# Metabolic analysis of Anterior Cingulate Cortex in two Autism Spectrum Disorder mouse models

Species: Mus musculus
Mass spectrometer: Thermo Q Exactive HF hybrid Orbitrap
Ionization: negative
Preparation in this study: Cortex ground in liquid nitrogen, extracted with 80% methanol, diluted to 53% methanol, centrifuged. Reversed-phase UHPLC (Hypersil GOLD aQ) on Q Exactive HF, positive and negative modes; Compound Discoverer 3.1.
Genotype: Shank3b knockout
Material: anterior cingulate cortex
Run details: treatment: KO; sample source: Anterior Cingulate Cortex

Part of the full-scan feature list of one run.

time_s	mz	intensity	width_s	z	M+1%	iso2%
80	351.1531	5.0e5	3	-	-	-
80	291.0072	4.6e5	4	-	-	-
80	312.0612	4.5e5	3	-	-	-
80	643.0757	4.4e5	4	-	-	-
80	323.0882	3.9e5	3	-	-	-
80	246.0035	3.4e5	5	-	-	-
80	214.9971	3.4e5	3	-	-	-
80	379.0646	3.2e5	3	-	-	-
80	476.0079	2.7e5	7	-	-	-
80	394.0045	2.5e5	7	-	-	-
80	196.0231	2.5e5	3	-	-	-
80	741.0529	2.4e5	4	-	-	-
80	481.0275	2.4e5	3	-	-	-
80	844.0494	2.3e5	3	-	-	-
80	547.0570	2.2e5	3	-	-	-
80	344.9786	2.1e5	4	-	-	-
80	563.0309	2.0e5	3	-	-	-
80	367.0758	1.9e5	3	-	-	-
80	690.9979	1.9e5	4	-	-	-
80	213.0630	1.9e5	3	-	-	-
80	236.0659	1.8e5	10	-	-	-
80	342.1308	1.6e5	4	-	-	-
80	113.0249	1.4e5	11	-	-	-
80	169.0124	5.5e5	5	-	-	-
80	220.0833	4.8e5	5	-	-	-
80	119.0354	3.5e5	7	-	-	-
80	757.0278	3.4e5	5	-	-	-
80	405.9933	3.2e5	3	-	-	-
80	244.9745	3.0e5	6	-	-	-
80	152.0446	2.9e5	5	-	-	-
80	308.0163	2.7e5	3	-	-	-
80	773.0017	2.6e5	4	-	-	-
80	204.9796	2.4e5	5	-	-	-
80	280.1043	2.2e5	6	-	-	-
80	326.0616	2.0e5	3	-	-	-
80	677.0228	1.7e5	3	-	-	-
80	855.0054	1.6e5	3	-	-	-
81	362.0517	1.1e6	5	-	-	-
81	588.0013	8.4e5	7	1	16	20
81	603.9752	7.8e5	7	-	-	-
